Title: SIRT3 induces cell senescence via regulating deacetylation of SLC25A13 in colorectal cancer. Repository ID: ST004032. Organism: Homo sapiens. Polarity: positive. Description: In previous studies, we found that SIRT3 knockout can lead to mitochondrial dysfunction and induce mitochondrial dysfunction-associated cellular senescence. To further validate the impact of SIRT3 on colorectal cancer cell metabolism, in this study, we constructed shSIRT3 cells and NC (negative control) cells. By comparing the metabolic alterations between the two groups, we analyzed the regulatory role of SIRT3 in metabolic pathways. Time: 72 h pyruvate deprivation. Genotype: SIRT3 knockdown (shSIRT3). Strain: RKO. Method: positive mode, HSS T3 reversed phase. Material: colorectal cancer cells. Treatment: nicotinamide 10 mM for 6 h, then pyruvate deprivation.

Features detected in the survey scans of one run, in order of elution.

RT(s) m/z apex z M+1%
70 805.341 8.3e5 - -
70 839.335 8.2e5 - -
70 861.830 8.1e5 - -
70 313.034 8.0e5 - -
70 963.811 7.5e5 - -
70 696.839 7.0e5 - -
70 813.329 6.7e5 - -
70 666.985 6.7e5 - -
70 178.058 5.9e5 - -
70 802.958 5.8e5 - -
70 209.077 5.8e5 - -
70 628.852 5.7e5 - -
70 560.865 5.6e5 - -
70 624.841 5.6e5 - -
70 692.363 5.4e5 - -
70 290.084 5.4e5 - -
70 835.823 5.3e5 - -
70 78.094 5.1e5 - -
70 226.067 5.0e5 - -
70 181.046 4.5e5 - -
70 734.972 4.3e5 - -
70 293.207 4.1e5 - -
70 183.062 3.7e5 - -
70 217.104 3.6e5 - -
70 141.015 3.4e5 - -
71 718.833 5.4e6 - -
71 650.846 5.3e6 - -
71 786.820 4.5e6 - -
71 106.950 4.2e6 - -
71 854.807 3.5e6 - -
71 258.898 2.6e6 - -
71 922.795 2.1e6 - -
71 83.022 2.1e6 - -
71 1008.802 1.6e6 - -
71 462.859 1.6e6 - -
71 394.872 1.5e6 - -
71 616.853 1.5e6 - -
71 684.840 1.5e6 - -
71 752.827 1.4e6 - -
71 168.146 1.3e6 - -
71 820.814 1.2e6 - -
71 990.782 1.2e6 - -
71 135.002 1.1e6 - -
71 677.355 1.1e6 2 74
71 395.037 1.1e6 - -
71 326.885 1.1e6 - -
71 745.342 9.8e5 - -
71 136.048 9.3e5 - -
71 643.361 9.2e5 2 70
71 1016.787 8.8e5 - -
71 779.334 8.5e5 - -
71 155.031 7.3e5 - -
71 598.833 7.3e5 - -
71 771.348 5.7e5 - -
71 575.374 5.7e5 - -
71 208.057 5.4e5 - -
71 176.935 5.2e5 - -
71 185.114 4.5e5 - -
71 245.047 3.8e5 - -
71 157.047 3.7e5 - -
71 85.648 3.6e5 - -
72 191.076 4.2e6 - -
72 217.046 1.4e6 - -
72 218.185 8.5e5 - -
72 308.216 7.1e5 - -
72 263.145 5.2e5 - -
72 413.264 4.1e5 - -
72 343.024 4.0e5 - -
72 321.238 3.2e5 - -
73 158.921 4.9e6 - -
73 169.094 3.8e6 - -
73 210.935 3.5e6 - -
73 186.911 2.9e6 - -
73 122.924 2.0e6 - -
73 177.060 1.8e6 - -
73 155.078 1.7e6 - -
73 124.937 1.5e6 - -
73 207.050 1.5e6 - -
73 182.901 1.3e6 - -
73 310.205 6.5e5 - -
73 190.911 6.4e5 - -
73 358.862 3.8e6 - -
73 244.869 3.7e6 - -
73 342.846 3.7e6 - -
73 352.896 3.6e6 - -
73 312.856 3.2e6 - -
73 306.848 2.7e6 - -
73 292.872 2.5e6 - -
73 420.883 2.2e6 - -
73 278.206 1.6e6 - -
73 354.893 1.3e6 - -
73 368.870 1.1e6 - -
73 484.786 8.1e5 - -
73 325.176 4.1e5 - -
74 284.909 4.1e6 - -
74 224.885 3.5e6 - -
74 282.843 3.4e6 - -
74 268.893 3.3e6 - -
74 238.861 3.1e6 - -
74 340.801 2.4e6 - -
74 296.820 1.9e6 - -
74 298.817 1.4e6 - -
75 390.797 5.2e6 - -
75 282.822 4.9e6 - -
75 322.810 4.8e6 - -
75 224.864 4.7e6 - -
75 342.867 4.7e6 - -
75 402.822 4.5e6 - -
75 196.864 4.4e6 - -
75 382.765 4.3e6 - -
75 280.825 4.2e6 - -
75 234.893 4.2e6 - -
75 400.825 4.1e6 - -
75 198.861 4.1e6 - -
75 450.752 4.0e6 - -
75 350.809 3.4e6 - -
75 460.781 3.4e6 - -
75 268.845 3.4e6 - -
75 344.864 3.4e6 - -
75 408.768 3.3e6 - -
75 340.780 3.3e6 - -
75 326.804 3.1e6 - -
75 290.854 3.1e6 - -
75 150.932 3.1e6 - -
75 394.791 2.9e6 - -
75 348.812 2.9e6 - -
75 448.755 2.6e6 - -
75 380.768 2.6e6 - -
75 406.770 2.5e6 - -
75 398.739 2.5e6 - -
75 452.749 2.4e6 - -
75 458.784 2.3e6 - -
75 292.851 2.3e6 - -
75 338.804 2.2e6 - -
75 154.880 2.0e6 - -
75 210.887 1.9e6 - -
75 398.759 1.9e6 - -
75 418.796 1.8e6 - -
75 114.892 1.8e6 - -
75 212.838 1.7e6 - -
75 416.799 1.6e6 - -
75 214.835 1.6e6 - -
75 164.909 1.6e6 - -
75 468.813 1.5e6 - -
75 396.762 1.4e6 - -
75 156.877 1.3e6 - -
75 456.718 1.3e6 - -
75 142.900 1.2e6 - -
75 354.778 1.2e6 - -
75 464.749 1.2e6 - -
75 356.775 1.2e6 - -
75 352.806 1.0e6 - -
75 414.733 9.9e5 - -
75 524.705 9.2e5 - -
75 316.822 9.1e5 - -
75 260.861 8.4e5 - -
75 342.798 7.1e5 - -
76 150.013 5.0e6 - -
76 258.817 3.9e6 - -
76 120.003 3.9e6 - -
76 272.793 3.2e6 - -
76 270.796 2.4e6 - -
76 312.781 2.0e6 - -
76 316.775 1.9e6 - -
76 274.790 1.7e6 - -
76 205.154 1.6e6 - -
76 330.752 1.5e6 - -
76 216.014 1.4e6 - -
76 200.858 1.4e6 - -
76 265.930 1.3e6 - -
76 388.710 1.2e6 - -
76 370.739 1.0e6 - -
76 332.749 1.0e6 - -
76 165.987 9.7e5 - -
76 226.861 9.3e5 - -
76 318.819 8.3e5 - -
76 454.721 8.2e5 - -
76 400.756 8.2e5 - -
76 238.966 8.0e5 - -
76 192.998 8.0e5 - -
76 318.772 7.8e5 - -
76 223.945 6.1e5 - -
76 243.948 5.1e5 - -
77 144.063 4.6e6 - -
77 164.008 4.3e6 - -
77 185.989 3.9e6 - -
77 177.024 3.9e6 - -
77 248.998 3.6e6 - -
77 264.013 3.5e6 - -
77 169.985 3.5e6 - -
77 128.031 3.3e6 - -
77 207.971 3.3e6 - -
77 148.003 3.2e6 - -
77 260.026 3.2e6 - -
77 314.778 3.2e6 - -
77 150.075 2.7e6 - -
77 372.736 2.1e6 - -
77 199.990 2.1e6 - -
77 430.695 2.0e6 - -
77 374.733 1.8e6 - -
